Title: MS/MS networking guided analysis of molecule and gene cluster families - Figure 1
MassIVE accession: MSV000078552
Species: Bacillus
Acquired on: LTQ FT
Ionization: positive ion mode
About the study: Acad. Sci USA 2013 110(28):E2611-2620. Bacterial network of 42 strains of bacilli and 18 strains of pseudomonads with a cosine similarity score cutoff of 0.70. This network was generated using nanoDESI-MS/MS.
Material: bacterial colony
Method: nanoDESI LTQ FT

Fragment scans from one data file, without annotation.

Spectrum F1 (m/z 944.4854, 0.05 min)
770.6187 | 35.6
798.5017 | 35.4
816.6080 | 64.0
817.6407 | 26.6
899.7603 | 71.4
900.6030 | 98.1
901.5494 | 39.0
926.6022 | 61.6
927.4966 | 100.0
928.4700 | 29.7

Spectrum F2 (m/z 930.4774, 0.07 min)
756.5453 | 33.7
802.5179 | 54.1
883.7332 | 32.9
884.6509 | 50.3
885.5675 | 72.1
886.5031 | 100.0
887.5206 | 33.9
911.5585 | 59.3
912.5382 | 84.1
913.4956 | 89.2

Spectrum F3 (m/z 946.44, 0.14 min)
770.5343 | 25.7
798.5182 | 32.2
816.5073 | 59.8
817.5725 | 26.6
899.5168 | 48.5
900.5696 | 98.3
901.5609 | 54.2
926.5380 | 60.4
927.5111 | 100.0
928.5012 | 52.5

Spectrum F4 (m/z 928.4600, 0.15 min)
754.4755 | 34.1
782.4783 | 39.0
800.4459 | 68.0
866.5592 | 25.2
883.5020 | 64.6
884.5359 | 100.0
885.5099 | 35.5
910.7238 | 83.1
911.6033 | 81.4
912.6270 | 31.3

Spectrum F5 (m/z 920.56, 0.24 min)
464.2752 | 26.0
481.3059 | 34.2
552.3629 | 21.7
609.3950 | 58.3
623.4411 | 100.0
624.4313 | 21.7
646.3398 | 26.1
902.6038 | 60.8
903.5585 | 86.5
904.5294 | 23.7

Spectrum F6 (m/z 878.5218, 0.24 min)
464.3239 | 8.4
481.3062 | 15.4
592.3661 | 15.2
604.4092 | 14.1
609.3740 | 100.0
610.3636 | 13.1
842.5175 | 9.6
860.4193 | 37.0
861.5197 | 37.4
862.5872 | 8.3

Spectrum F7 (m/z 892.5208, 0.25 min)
463.8935 | 13.1
464.6691 | 13.5
482.3696 | 15.8
609.3627 | 58.6
610.3124 | 100.0
611.6113 | 14.7
619.3101 | 14.0
875.5676 | 50.6
876.5731 | 60.4
877.5555 | 26.4

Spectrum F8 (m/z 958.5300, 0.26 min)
784.4948 | 32.9
812.4827 | 33.7
830.5208 | 70.3
831.5507 | 25.2
913.5476 | 55.8
914.5229 | 84.5
915.5222 | 35.1
940.4886 | 66.9
941.5205 | 100.0
942.5128 | 36.2

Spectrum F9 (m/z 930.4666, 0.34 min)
756.5884 | 24.3
784.4972 | 32.1
802.4974 | 59.2
803.4968 | 27.3
885.5238 | 48.2
886.5348 | 89.5
887.5502 | 47.8
912.5895 | 58.3
913.5331 | 100.0
914.5284 | 47.4

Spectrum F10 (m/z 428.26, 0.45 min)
247.1949 | 7.3
265.1952 | 18.9
294.2225 | 20.7
312.2813 | 8.2
329.2560 | 100.0
368.3522 | 6.9
383.2076 | 8.3
394.2899 | 14.9
409.1988 | 8.8
411.3190 | 71.1

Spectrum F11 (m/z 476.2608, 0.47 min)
294.3066 | 19.0
311.2783 | 100.0
312.2869 | 8.8
315.2327 | 6.4
329.1787 | 19.6
387.1723 | 5.6
412.2860 | 18.2
442.3998 | 9.5
458.3341 | 5.7
459.3437 | 31.4

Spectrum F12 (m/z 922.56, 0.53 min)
464.3480 | 24.3
481.3394 | 33.8
552.3990 | 25.7
609.3472 | 57.1
623.3745 | 94.0
624.3951 | 25.3
876.5388 | 24.3
902.5433 | 50.0
903.5648 | 85.7
904.5178 | 100.0

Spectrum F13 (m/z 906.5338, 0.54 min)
609.3306 | 100.0
610.4252 | 23.5
630.3407 | 17.8
776.5120 | 21.6
859.5709 | 31.3
860.5569 | 22.4
885.5269 | 30.2
886.5526 | 61.0
887.5836 | 64.0
888.5608 | 21.4

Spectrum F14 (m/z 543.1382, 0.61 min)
381.1959 | 52.1
406.0868 | 54.8
457.9502 | 60.8
458.8163 | 42.0
459.9637 | 47.0
496.1670 | 63.2
497.0362 | 92.4
524.0784 | 100.0
525.1372 | 96.1
526.2172 | 67.5

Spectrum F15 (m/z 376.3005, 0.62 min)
213.0169 | 38.9
215.0948 | 37.6
243.7307 | 30.0
249.1813 | 27.4
260.2705 | 47.7
288.9548 | 26.4
332.2405 | 47.9
357.3185 | 100.0
358.3514 | 62.9
359.2558 | 68.7

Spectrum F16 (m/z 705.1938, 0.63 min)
362.0622 | 62.7
502.8858 | 48.4
525.1205 | 60.2
543.1063 | 82.2
594.0943 | 55.1
619.8268 | 62.6
660.4589 | 46.9
663.1949 | 52.3
686.2296 | 94.9
687.1708 | 100.0

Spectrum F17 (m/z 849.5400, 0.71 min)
424.2393 | 20.6
484.3245 | 16.4
552.3012 | 100.0
632.4077 | 19.3
803.6681 | 13.1
804.5836 | 12.9
813.5403 | 14.5
830.7343 | 36.8
831.5446 | 62.2
832.5280 | 56.7

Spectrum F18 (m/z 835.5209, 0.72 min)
538.5309 | 21.9
552.3045 | 27.6
672.4374 | 29.3
692.1487 | 15.9
705.7626 | 19.4
790.3020 | 27.6
791.5909 | 20.0
816.1442 | 36.2
817.3160 | 100.0
818.3488 | 52.9

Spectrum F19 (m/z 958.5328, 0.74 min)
813.0751 | 48.6
831.5830 | 39.2
898.5485 | 37.5
914.7476 | 62.5
915.5380 | 100.0
916.6340 | 99.3
940.4734 | 36.0
941.4701 | 70.3
942.5089 | 89.8
943.5548 | 62.5

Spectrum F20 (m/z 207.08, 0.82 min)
122.8965 | 100.0
135.0224 | 6.8
189.1179 | 14.3
190.0924 | 10.7

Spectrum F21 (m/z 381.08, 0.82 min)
265.1685 | 14.9
272.0646 | 14.2
290.1925 | 11.7
296.1817 | 17.6
299.0493 | 11.8
300.3438 | 12.3
336.2043 | 51.3
362.1476 | 100.0
363.1926 | 62.5
364.0831 | 18.1

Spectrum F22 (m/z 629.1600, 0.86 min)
405.0637 | 27.9
406.0799 | 17.2
544.1761 | 15.1
570.0364 | 16.6
584.3351 | 34.5
585.6117 | 21.4
598.3505 | 23.7
610.0326 | 100.0
611.1179 | 58.9
612.1324 | 39.8

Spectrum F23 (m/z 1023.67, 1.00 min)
777.9517 | 26.1
820.1156 | 16.4
906.5173 | 100.0
946.5934 | 25.0
977.8090 | 19.5
978.6082 | 14.7
979.8876 | 19.7
1004.3013 | 49.4
1005.4906 | 33.2
1006.4653 | 25.6

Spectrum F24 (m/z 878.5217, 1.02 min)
464.3172 | 14.3
482.4001 | 14.2
593.3540 | 11.5
605.4060 | 16.3
609.3337 | 55.0
610.4028 | 100.0
843.4786 | 14.6
861.5330 | 58.6
862.4978 | 68.6
863.5648 | 15.6

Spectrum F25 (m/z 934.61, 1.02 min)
758.5134 | 23.2
786.5532 | 25.0
804.5491 | 42.7
805.4955 | 21.5
887.5769 | 47.3
888.5472 | 85.0
889.5106 | 40.1
914.4952 | 55.5
915.4460 | 100.0
916.4949 | 44.4

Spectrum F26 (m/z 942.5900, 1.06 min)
670.3016 | 25.3
770.3948 | 48.7
798.4585 | 47.4
816.5408 | 73.5
898.5104 | 20.3
899.4958 | 100.0
900.5619 | 80.2
925.7969 | 33.4
926.6462 | 87.7
927.5212 | 84.9

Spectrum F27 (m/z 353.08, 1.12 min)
224.1204 | 17.2
267.1913 | 10.5
292.1149 | 13.2
293.2077 | 9.0
294.2170 | 9.1
306.9619 | 13.2
309.2098 | 16.0
334.2099 | 51.1
335.1478 | 100.0
336.3068 | 14.1

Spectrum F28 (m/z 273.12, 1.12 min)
144.1025 | 83.9
156.1606 | 42.2
157.1916 | 16.3
201.2093 | 100.0
212.1369 | 20.1
213.2619 | 31.1
228.0030 | 28.6
254.1592 | 61.0
255.1597 | 78.7
256.2281 | 17.0

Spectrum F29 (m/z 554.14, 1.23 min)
351.1367 | 100.0
383.9758 | 7.3
425.1786 | 6.4
453.1223 | 29.4
469.0283 | 5.3
494.0831 | 7.2
509.1646 | 10.8
535.1017 | 31.4
536.1340 | 29.2
537.1522 | 15.3

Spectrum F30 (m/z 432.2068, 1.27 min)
245.9944 | 35.3
262.0526 | 17.5
311.2787 | 68.1
347.0855 | 24.9
362.9654 | 24.4
384.9918 | 30.0
385.9763 | 32.7
413.2075 | 56.3
414.1301 | 100.0
415.2331 | 82.2

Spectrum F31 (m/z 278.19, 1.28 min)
136.0776 | 7.0
173.1013 | 6.8
193.1524 | 6.9
217.1904 | 8.6
218.0744 | 7.7
232.1837 | 6.8
233.1588 | 8.1
259.0814 | 36.2
260.2125 | 100.0
261.1672 | 24.4

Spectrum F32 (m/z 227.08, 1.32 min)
169.1875 | 3.7
181.9943 | 12.4
208.1227 | 13.1
209.1447 | 100.0
210.1747 | 16.7
211.1779 | 3.6

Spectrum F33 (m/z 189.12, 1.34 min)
112.0510 | 82.0
114.0737 | 6.5
117.0848 | 22.8
129.0217 | 89.1
130.0865 | 12.5
131.1396 | 6.4
154.1920 | 20.8
172.1423 | 100.0

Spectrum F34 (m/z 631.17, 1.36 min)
384.0659 | 91.2
464.8278 | 59.6
494.1486 | 48.6
530.0754 | 36.9
545.9819 | 44.2
585.2551 | 33.2
586.3194 | 37.1
612.1458 | 90.6
613.1696 | 100.0
614.3062 | 54.8

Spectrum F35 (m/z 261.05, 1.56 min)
129.0007 | 11.9
172.1109 | 40.9
193.0269 | 11.9
199.2206 | 7.6
201.2450 | 11.9
217.2521 | 12.7
227.1730 | 7.4
242.1275 | 35.3
243.1655 | 48.1
244.2575 | 100.0

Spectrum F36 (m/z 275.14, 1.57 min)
122.9987 | 14.3
156.1189 | 82.2
157.1583 | 76.2
158.1882 | 100.0
190.9731 | 42.1
206.9160 | 26.1
215.2717 | 12.4
256.0821 | 13.4
257.1777 | 12.8
259.2810 | 11.1

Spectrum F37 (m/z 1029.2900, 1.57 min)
705.2928 | 14.8
849.0980 | 10.3
867.2200 | 26.9
868.4574 | 8.4
955.2087 | 6.3
956.4718 | 6.7
969.2511 | 100.0
970.3616 | 20.9
1010.3951 | 10.6
1011.6691 | 14.0

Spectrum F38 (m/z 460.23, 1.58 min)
294.2052 | 16.2
295.2431 | 7.8
311.2613 | 100.0
312.2664 | 32.0
329.2156 | 23.6
399.3705 | 11.5
426.2209 | 7.0
441.2333 | 6.1
442.2299 | 13.1
443.2530 | 33.0

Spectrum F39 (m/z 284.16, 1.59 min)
151.1395 | 25.8
212.0348 | 33.8
224.0581 | 24.3
242.2772 | 24.6
257.1335 | 28.1
265.1431 | 77.3
266.1119 | 100.0
267.0925 | 70.4
268.2491 | 56.2
275.2281 | 25.5

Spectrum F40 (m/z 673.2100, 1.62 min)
510.3682 | 27.5
532.1633 | 19.3
535.4185 | 34.1
572.0942 | 23.4
628.1636 | 36.7
629.3121 | 28.5
630.0857 | 22.9
654.1700 | 100.0
655.1731 | 82.1
656.2751 | 50.3

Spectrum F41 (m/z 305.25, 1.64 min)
175.1556 | 7.3
232.1331 | 6.8
244.0986 | 36.1
245.1341 | 77.8
246.2261 | 22.3
286.0921 | 41.6
287.2247 | 100.0
288.2827 | 10.8
289.1941 | 9.0
292.0079 | 20.9

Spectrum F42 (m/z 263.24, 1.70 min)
118.0842 | 100.0
145.1284 | 19.5
146.1287 | 20.7
195.1673 | 3.3
217.2148 | 7.1
226.1895 | 4.3
245.2845 | 19.0
246.2066 | 6.8
247.2151 | 4.9

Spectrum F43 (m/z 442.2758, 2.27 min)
237.9681 | 17.5
294.1427 | 20.3
311.2923 | 100.0
329.2029 | 78.1
369.9432 | 25.7
397.1967 | 16.8
423.1967 | 84.7
424.3170 | 34.4
425.3592 | 76.6
434.1992 | 75.6

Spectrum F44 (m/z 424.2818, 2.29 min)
140.1471 | 21.3
237.2220 | 20.6
281.2752 | 16.0
378.0994 | 18.6
379.1993 | 17.7
380.1114 | 33.5
405.2200 | 100.0
406.1842 | 90.0
407.2160 | 38.1
414.1505 | 19.6

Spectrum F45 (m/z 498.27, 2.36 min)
215.0208 | 25.9
333.2984 | 16.2
394.0501 | 17.1
399.0919 | 17.4
437.2322 | 18.9
463.1641 | 55.5
479.1980 | 60.8
480.0813 | 100.0
481.2377 | 39.3
488.5431 | 13.4

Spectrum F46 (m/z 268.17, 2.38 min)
179.0504 | 20.3
203.1626 | 16.8
208.1898 | 27.5
221.0980 | 28.6
223.1057 | 42.2
224.0770 | 18.1
225.1313 | 13.7
249.1131 | 100.0
250.1715 | 48.1
251.1954 | 38.3

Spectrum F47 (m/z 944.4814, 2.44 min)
772.5394 | 20.4
800.5668 | 30.2
818.5359 | 50.0
884.5389 | 18.7
901.5607 | 54.0
902.5383 | 85.7
903.5286 | 22.2
928.4713 | 66.7
929.4604 | 100.0
930.4364 | 27.9

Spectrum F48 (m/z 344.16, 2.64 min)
156.1462 | 19.7
196.9441 | 69.5
246.0726 | 17.7
283.2383 | 17.8
284.1740 | 36.2
285.0567 | 18.4
297.0959 | 18.0
325.1522 | 64.4
326.1872 | 100.0
327.2517 | 38.5

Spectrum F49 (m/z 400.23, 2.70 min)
250.1366 | 67.5
251.2036 | 12.2
294.2137 | 15.5
298.2084 | 28.3
311.2196 | 100.0
312.2318 | 12.6
329.2801 | 19.7
381.3655 | 12.0
382.0848 | 34.0
383.2459 | 44.9

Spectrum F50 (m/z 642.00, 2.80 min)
542.2405 | 17.7
557.0013 | 21.3
596.2113 | 25.9
597.3287 | 22.7
598.2408 | 48.5
612.3724 | 39.8
622.5171 | 41.8
623.2638 | 68.1
624.3234 | 100.0
625.2388 | 33.1

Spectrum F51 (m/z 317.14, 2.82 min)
144.1221 | 33.4
145.1281 | 6.3
161.1656 | 10.8
215.2385 | 4.2
249.0283 | 4.1
274.1257 | 100.0
298.1219 | 7.8
299.1297 | 95.8
300.2409 | 72.6

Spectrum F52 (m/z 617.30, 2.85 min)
410.0795 | 26.7
456.1046 | 27.1
556.2991 | 32.6
557.3203 | 52.1
558.5093 | 32.4
572.1923 | 26.8
574.1588 | 36.1
598.2792 | 92.5
599.2227 | 68.8
600.1414 | 100.0

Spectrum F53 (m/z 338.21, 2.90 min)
156.0044 | 11.6
175.1318 | 18.1
208.0034 | 39.5
223.0102 | 17.6
257.2270 | 13.0
276.2064 | 33.1
290.9897 | 11.7
319.0921 | 100.0
320.1609 | 71.1
321.3291 | 40.7

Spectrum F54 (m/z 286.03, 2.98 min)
110.0587 | 13.7
212.2605 | 18.0
224.1695 | 12.5
225.1598 | 15.6
239.2491 | 14.1
240.2380 | 17.6
257.1514 | 31.2
267.0900 | 100.0
268.1213 | 90.2
269.1746 | 20.2

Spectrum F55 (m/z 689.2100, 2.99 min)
347.1368 | 27.6
365.1835 | 33.0
509.2564 | 77.1
527.2107 | 100.0
528.1901 | 27.5
551.4403 | 29.8
629.2300 | 81.8
670.4338 | 33.6
671.3289 | 39.8
672.2100 | 22.6

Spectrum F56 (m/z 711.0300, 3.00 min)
596.4506 | 91.6
625.9047 | 53.3
664.0390 | 28.7
665.0001 | 39.8
665.9745 | 33.8
667.2429 | 35.1
691.5620 | 42.1
692.3669 | 60.7
693.2858 | 100.0
694.2214 | 49.8

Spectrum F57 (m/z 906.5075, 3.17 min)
464.2556 | 13.9
481.2801 | 18.8
592.3890 | 14.5
609.3701 | 100.0
610.3352 | 21.7
632.3759 | 15.8
870.7032 | 9.6
888.4946 | 43.4
889.4928 | 50.1
890.5883 | 12.4

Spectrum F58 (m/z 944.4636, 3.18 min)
770.4976 | 32.1
798.4701 | 25.9
816.4833 | 58.3
817.5714 | 24.3
899.5670 | 56.2
900.4840 | 100.0
901.5178 | 33.7
926.5636 | 51.3
927.4800 | 92.8
928.5388 | 28.1

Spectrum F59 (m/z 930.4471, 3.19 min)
756.4772 | 31.1
784.5029 | 30.5
802.4440 | 56.8
884.5679 | 52.9
885.5189 | 76.5
886.4940 | 95.1
911.4675 | 57.6
912.4944 | 91.9
913.4840 | 100.0
914.4473 | 36.8

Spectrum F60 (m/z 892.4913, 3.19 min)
412.2990 | 7.7
464.3378 | 9.3
481.3153 | 15.1
592.2914 | 10.8
609.2784 | 100.0
610.2850 | 9.5
618.3394 | 15.0
856.5173 | 8.9
874.5051 | 39.7
875.4910 | 37.5

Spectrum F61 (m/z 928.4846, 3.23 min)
654.4839 | 26.3
754.4340 | 37.0
782.4270 | 45.9
800.5341 | 67.6
866.5264 | 24.2
883.5266 | 71.5
884.5168 | 97.4
910.5674 | 76.9
911.5228 | 100.0
912.5604 | 19.0

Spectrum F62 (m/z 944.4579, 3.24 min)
771.3815 | 46.9
799.1995 | 51.0
817.1885 | 89.2
883.1621 | 35.7
900.0068 | 53.3
900.8827 | 100.0
901.8580 | 58.6
926.7377 | 52.9
927.5967 | 97.4
928.4945 | 38.2

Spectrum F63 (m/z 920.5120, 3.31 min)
464.2883 | 27.7
481.2786 | 28.3
609.4070 | 29.4
623.3575 | 100.0
792.5070 | 28.6
875.6053 | 41.8
876.5430 | 37.0
901.6189 | 49.5
902.4867 | 78.5
903.4694 | 94.6

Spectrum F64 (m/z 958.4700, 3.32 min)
784.5151 | 35.1
812.4738 | 38.5
830.4558 | 72.8
831.4811 | 19.4
913.5875 | 63.7
914.5203 | 100.0
915.5297 | 20.0
940.5332 | 69.4
941.5062 | 95.9
942.4692 | 24.4

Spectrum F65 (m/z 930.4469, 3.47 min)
756.4890 | 25.3
784.4943 | 30.4
802.4644 | 50.1
803.5094 | 29.3
885.5262 | 48.6
886.5214 | 88.5
887.4969 | 47.2
912.4728 | 58.3
913.4806 | 100.0
914.4873 | 52.7

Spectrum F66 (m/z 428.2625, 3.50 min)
265.2412 | 5.9
294.1944 | 14.0
295.2167 | 6.6
311.2659 | 100.0
312.2986 | 21.2
329.2399 | 68.4
330.2996 | 10.0
394.2641 | 10.3
411.2600 | 47.8
412.3571 | 10.6

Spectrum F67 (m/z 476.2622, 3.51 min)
294.2067 | 19.6
311.2982 | 100.0
312.2722 | 10.6
315.0820 | 5.3
329.2357 | 22.0
387.1340 | 8.5
412.3626 | 17.8
442.3252 | 7.6
458.2725 | 7.0
459.3138 | 32.6

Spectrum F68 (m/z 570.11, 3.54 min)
287.1270 | 8.9
367.1478 | 100.0
368.1693 | 10.4
384.1372 | 27.9
469.0213 | 57.3
509.1295 | 15.7
525.3037 | 10.4
551.1887 | 85.8
552.1820 | 36.1
553.0681 | 23.5

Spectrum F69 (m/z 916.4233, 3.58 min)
786.4863 | 49.6
788.4713 | 55.3
869.6523 | 46.4
870.5696 | 86.6
871.5189 | 87.9
872.5433 | 88.3
896.5203 | 60.9
897.5179 | 92.8
898.4978 | 100.0
899.4623 | 80.7

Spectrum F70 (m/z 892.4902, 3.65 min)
464.3787 | 9.3
481.3362 | 13.2
592.3622 | 11.6
609.3475 | 100.0
610.3701 | 28.6
618.3403 | 12.2
856.5164 | 7.1
874.5375 | 29.9
875.5155 | 40.8
876.5149 | 15.8

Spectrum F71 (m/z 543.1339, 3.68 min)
367.9687 | 18.0
381.2816 | 21.3
406.0190 | 48.0
458.0518 | 16.1
496.0344 | 13.8
498.2199 | 13.6
499.1984 | 14.3
524.0868 | 100.0
525.1469 | 62.8
526.1776 | 32.2

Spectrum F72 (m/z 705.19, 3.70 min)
362.1135 | 37.0
444.4398 | 36.1
525.1877 | 41.8
543.2271 | 79.7
619.8348 | 61.4
645.2274 | 46.5
685.5759 | 60.6
686.3628 | 100.0
687.2370 | 80.8
688.1783 | 42.6

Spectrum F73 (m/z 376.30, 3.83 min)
213.0338 | 25.4
243.8934 | 51.1
249.1726 | 26.9
258.2812 | 22.7
329.0956 | 20.1
331.2706 | 19.9
332.2411 | 45.5
357.2137 | 100.0
358.1960 | 65.7
359.1583 | 52.1

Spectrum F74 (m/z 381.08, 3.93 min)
233.1574 | 20.8
251.2315 | 16.0
257.0819 | 17.8
264.1425 | 13.1
320.2931 | 13.7
335.0831 | 22.5
336.2119 | 16.8
362.1454 | 85.7
363.1471 | 100.0
364.1419 | 23.0

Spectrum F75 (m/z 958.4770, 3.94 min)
830.5481 | 50.9
832.5044 | 50.1
913.5745 | 45.3
914.5676 | 82.3
915.5226 | 82.2
916.5082 | 87.6
940.5298 | 51.5
941.5157 | 100.0
942.5160 | 98.4
943.4888 | 80.2

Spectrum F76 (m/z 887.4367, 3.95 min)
758.4242 | 15.8
816.4803 | 79.2
825.4584 | 21.1
841.4973 | 20.4
842.4866 | 24.5
843.4950 | 64.3
867.5618 | 23.5
868.4934 | 34.3
869.4305 | 100.0
870.4500 | 18.8

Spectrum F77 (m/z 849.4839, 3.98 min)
407.2716 | 15.8
424.3594 | 19.7
552.2409 | 100.0
553.3508 | 22.7
632.4363 | 23.1
804.3387 | 14.0
830.9758 | 20.1
831.5883 | 38.4
832.4236 | 53.4
833.5779 | 14.3

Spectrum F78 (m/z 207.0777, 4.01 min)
84.0714 | 3.5
123.0046 | 100.0
135.1264 | 14.2
137.1768 | 8.3
145.9035 | 3.3
179.1735 | 5.5
189.2026 | 25.5
190.1249 | 23.9
191.1143 | 4.7
199.1281 | 5.1

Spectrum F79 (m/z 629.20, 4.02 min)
406.1357 | 22.0
492.9761 | 22.9
556.0305 | 28.6
568.0832 | 24.9
584.4362 | 25.0
585.2643 | 24.8
586.0442 | 25.3
609.9174 | 88.2
611.1967 | 100.0
612.2103 | 68.2

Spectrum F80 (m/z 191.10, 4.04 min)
112.1013 | 31.0
113.0440 | 57.2
113.9771 | 5.5
123.0126 | 33.2
129.1125 | 27.5
130.0775 | 69.6
155.1027 | 17.7
172.1552 | 12.6
173.1359 | 100.0
174.1881 | 17.0

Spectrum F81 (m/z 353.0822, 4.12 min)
237.0709 | 12.4
238.2206 | 12.1
262.1675 | 14.3
292.2045 | 30.3
306.0810 | 12.5
308.1614 | 27.4
316.3658 | 12.8
334.1932 | 100.0
335.1632 | 69.8
336.1901 | 52.7

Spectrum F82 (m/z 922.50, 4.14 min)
481.2872 | 34.1
552.3114 | 23.0
609.3488 | 43.1
623.3999 | 100.0
624.4028 | 27.0
646.3900 | 21.4
876.5958 | 25.0
902.5143 | 57.7
903.5469 | 83.5
904.5258 | 52.4

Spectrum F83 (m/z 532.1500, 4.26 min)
329.1074 | 100.0
381.1239 | 15.6
384.0666 | 55.8
385.1620 | 11.1
403.2248 | 37.1
472.2167 | 10.4
484.9927 | 7.4
513.1699 | 39.7
514.2121 | 57.8
515.1977 | 16.0

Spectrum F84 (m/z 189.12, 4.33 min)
112.0704 | 90.7
117.1145 | 11.2
129.0717 | 91.9
130.1597 | 10.6
154.1638 | 22.0
170.1559 | 3.7
171.1929 | 67.5
172.1464 | 100.0

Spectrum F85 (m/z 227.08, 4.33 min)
182.1101 | 11.5
208.1383 | 21.7
209.1329 | 100.0
210.1533 | 13.7

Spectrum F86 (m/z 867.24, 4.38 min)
568.4218 | 21.0
610.3500 | 23.7
705.2224 | 41.3
807.2468 | 69.2
821.4081 | 25.9
823.4916 | 20.1
847.5635 | 62.9
848.5142 | 100.0
849.4373 | 55.9
850.3752 | 20.3

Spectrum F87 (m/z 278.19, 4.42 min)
217.1316 | 11.8
218.2675 | 5.8
232.1132 | 13.1
233.1268 | 9.2
234.1274 | 11.0
235.1279 | 13.3
247.0643 | 5.8
259.1996 | 46.5
260.1633 | 100.0
261.1174 | 11.8

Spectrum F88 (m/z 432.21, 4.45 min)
243.1425 | 15.8
245.9745 | 12.3
261.1599 | 13.6
311.3472 | 49.7
385.1132 | 14.9
386.0577 | 18.9
387.1692 | 11.8
413.2079 | 26.9
414.1631 | 53.1
415.2636 | 100.0

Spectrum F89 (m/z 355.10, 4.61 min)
151.0365 | 12.2
177.0192 | 17.3
192.1302 | 21.3
264.1747 | 15.8
266.1863 | 13.0
292.3081 | 12.5
310.1526 | 13.9
336.1696 | 100.0
337.1950 | 36.9
338.2761 | 28.1

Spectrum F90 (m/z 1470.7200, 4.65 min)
1286.5674 | 56.6
1366.5376 | 47.7
1377.1025 | 62.8
1389.0322 | 46.6
1395.7104 | 86.8
1424.7439 | 81.7
1428.9723 | 45.9
1438.8015 | 51.3
1440.4135 | 62.0
1450.6901 | 100.0

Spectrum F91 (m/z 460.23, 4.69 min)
201.1045 | 6.0
294.2599 | 17.7
295.1822 | 8.6
311.2639 | 100.0
312.2822 | 40.7
329.2695 | 31.2
399.3140 | 12.4
426.3863 | 6.0
442.2693 | 14.6
443.2298 | 33.9

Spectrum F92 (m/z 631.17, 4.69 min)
384.0513 | 36.0
530.0383 | 19.3
530.9944 | 18.1
541.0393 | 17.0
570.0889 | 19.8
586.1840 | 23.6
600.3063 | 20.0
612.1552 | 100.0
613.1553 | 62.4
614.1053 | 41.3

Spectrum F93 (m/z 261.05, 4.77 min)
193.0735 | 5.9
199.1555 | 9.3
201.1736 | 5.2
214.1951 | 5.7
217.1759 | 11.3
227.2269 | 5.4
242.2117 | 25.2
243.1369 | 45.7
244.2717 | 100.0
251.2288 | 5.1

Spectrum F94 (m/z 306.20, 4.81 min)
188.2162 | 100.0
203.0220 | 4.6
237.0319 | 4.2
245.0966 | 3.9
246.1958 | 4.6
285.0135 | 3.8
287.0716 | 8.6
288.1489 | 9.5
289.0930 | 3.8
299.8532 | 8.7

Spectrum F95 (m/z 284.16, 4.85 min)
166.1274 | 27.6
170.1371 | 28.8
194.1468 | 29.3
212.1932 | 59.3
239.1066 | 50.8
240.1784 | 32.5
255.1894 | 31.6
265.1682 | 100.0
266.1919 | 65.3
267.2341 | 37.9

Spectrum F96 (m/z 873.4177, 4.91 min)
800.5060 | 40.4
801.5044 | 28.4
802.4092 | 45.9
811.4999 | 23.6
827.4994 | 43.1
828.6906 | 33.2
829.5614 | 66.7
853.5496 | 48.5
854.4934 | 53.1
855.4506 | 100.0

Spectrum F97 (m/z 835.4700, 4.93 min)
424.3185 | 32.4
538.3597 | 63.9
552.3246 | 100.0
553.4049 | 28.6
632.3463 | 19.4
791.5529 | 19.3
799.3644 | 24.9
816.1758 | 22.8
817.4247 | 97.4
818.4268 | 66.7

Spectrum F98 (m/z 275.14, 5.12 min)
156.0419 | 100.0
157.0934 | 96.6
171.0857 | 18.1
190.9050 | 22.6
215.1396 | 53.4
228.0574 | 17.0
230.1702 | 10.2
256.1440 | 58.8
257.1532 | 32.0
258.1055 | 14.9

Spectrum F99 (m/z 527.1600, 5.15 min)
347.1699 | 92.6
348.2241 | 12.2
365.1397 | 100.0
366.1932 | 15.3
406.0481 | 9.9
467.2768 | 53.0
481.0731 | 13.0
508.1595 | 37.0
509.2520 | 92.0
510.2597 | 22.9

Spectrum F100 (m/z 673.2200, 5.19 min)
510.2190 | 33.7
511.3000 | 22.0
627.0567 | 21.4
628.1867 | 48.7
629.2217 | 23.3
630.1566 | 26.2
654.3555 | 100.0
655.2131 | 42.9
656.1642 | 48.2
657.1371 | 20.6

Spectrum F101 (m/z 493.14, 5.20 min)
311.2687 | 21.0
346.1097 | 28.5
385.2225 | 17.2
403.1576 | 45.9
435.2098 | 14.6
447.1688 | 14.1
448.2329 | 14.6
474.3086 | 41.6
475.1956 | 100.0
476.1728 | 16.0

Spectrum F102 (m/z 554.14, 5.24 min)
351.1219 | 100.0
425.1745 | 11.7
452.9222 | 30.1
468.9836 | 10.8
507.1368 | 7.7
509.1559 | 9.7
510.3058 | 9.5
535.1808 | 54.1
536.1696 | 33.5
537.0988 | 17.5

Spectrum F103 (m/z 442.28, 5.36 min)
294.2344 | 18.5
311.2371 | 100.0
312.2065 | 24.6
329.2446 | 84.5
330.2703 | 13.6
408.3983 | 11.4
423.1085 | 12.9
424.1737 | 11.4
425.2989 | 55.6
426.2819 | 11.6

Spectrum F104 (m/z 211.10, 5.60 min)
150.1024 | 100.0
151.1351 | 6.3
166.1314 | 8.7
193.0875 | 10.9
194.1458 | 15.5

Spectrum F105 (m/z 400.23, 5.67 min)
250.1137 | 29.6
251.1280 | 8.7
294.2484 | 13.1
298.1660 | 14.1
311.2365 | 100.0
312.2848 | 14.4
329.2295 | 24.7
366.2720 | 9.8
382.1550 | 16.3
383.2733 | 42.6

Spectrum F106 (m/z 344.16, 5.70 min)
118.1490 | 15.5
140.1174 | 16.2
196.9800 | 38.2
276.0269 | 12.1
283.1656 | 19.8
284.1512 | 30.8
297.1761 | 15.4
325.1550 | 61.0
326.1683 | 100.0
327.1246 | 25.9

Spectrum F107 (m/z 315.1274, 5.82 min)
144.0795 | 32.3
145.0988 | 4.8
161.2101 | 8.6
215.2682 | 5.6
249.1196 | 7.5
272.1364 | 4.4
274.1468 | 91.2
298.1592 | 8.8
299.1374 | 100.0
300.1896 | 64.2

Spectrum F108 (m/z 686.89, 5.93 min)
372.3629 | 36.2
558.1136 | 28.4
570.3677 | 32.5
614.3674 | 49.1
641.2888 | 39.1
642.3862 | 52.6
643.4238 | 48.0
667.5691 | 97.7
668.4437 | 100.0
669.3755 | 80.6

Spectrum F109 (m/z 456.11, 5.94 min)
276.1637 | 24.8
294.1819 | 17.8
297.1359 | 16.2
308.1505 | 24.6
324.2213 | 52.7
347.1523 | 66.8
396.2494 | 14.7
437.1769 | 100.0
438.2475 | 63.8
439.1624 | 24.3

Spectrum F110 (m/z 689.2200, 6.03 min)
347.1545 | 34.0
365.1973 | 34.1
467.1412 | 9.2
509.2037 | 75.0
527.2294 | 100.0
528.1912 | 13.2
629.3063 | 49.7
630.2699 | 10.3
670.1641 | 9.7
671.2964 | 31.2

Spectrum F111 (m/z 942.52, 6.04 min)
668.4438 | 18.2
768.4594 | 33.1
796.5005 | 47.5
814.4950 | 64.5
897.5189 | 80.9
898.5040 | 87.3
899.4817 | 22.9
924.5022 | 88.0
925.5458 | 100.0
926.5004 | 24.8

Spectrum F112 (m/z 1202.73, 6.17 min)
1030.0659 | 42.8
1040.0739 | 40.2
1111.0911 | 47.5
1133.3043 | 36.2
1140.2864 | 40.5
1164.0074 | 47.9
1171.8898 | 41.1
1179.5310 | 58.7
1183.6829 | 79.0
1184.8130 | 100.0

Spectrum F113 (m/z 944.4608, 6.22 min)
770.5717 | 32.5
798.4025 | 34.4
816.4723 | 68.2
817.4962 | 28.0
899.6528 | 76.7
900.5271 | 100.0
901.5546 | 34.0
926.8180 | 72.8
927.5880 | 86.6
928.5874 | 27.6

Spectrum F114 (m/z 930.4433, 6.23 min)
784.5194 | 33.9
800.4132 | 33.7
802.4188 | 60.9
883.5955 | 32.9
884.5728 | 49.9
885.5371 | 75.3
886.5492 | 93.0
911.5011 | 67.1
912.4614 | 77.3
913.4674 | 100.0

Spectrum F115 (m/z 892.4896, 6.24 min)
464.3357 | 10.5
481.3133 | 15.1
592.3420 | 13.2
609.3279 | 100.0
610.3621 | 22.4
618.3990 | 13.2
856.5663 | 8.4
874.7457 | 34.7
875.5867 | 38.0
876.5859 | 13.0

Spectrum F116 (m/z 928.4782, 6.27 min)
754.5464 | 30.8
782.4750 | 34.1
800.5157 | 62.2
801.5366 | 25.8
883.5552 | 53.0
884.5649 | 100.0
885.5396 | 33.0
910.5134 | 67.1
911.5177 | 95.6
912.5288 | 32.3

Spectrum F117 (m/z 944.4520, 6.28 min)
771.4305 | 26.8
799.4220 | 32.5
816.4081 | 21.7
817.4711 | 45.8
900.4698 | 71.9
901.5067 | 77.9
902.4921 | 35.7
927.5392 | 52.6
928.4930 | 100.0
929.4215 | 33.0

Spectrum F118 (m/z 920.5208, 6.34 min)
464.2991 | 27.7
481.3337 | 35.7
552.3152 | 24.3
609.3234 | 59.1
623.3605 | 100.0
646.4160 | 26.7
875.5336 | 26.8
902.5443 | 67.7
903.4984 | 89.3
904.5166 | 24.6
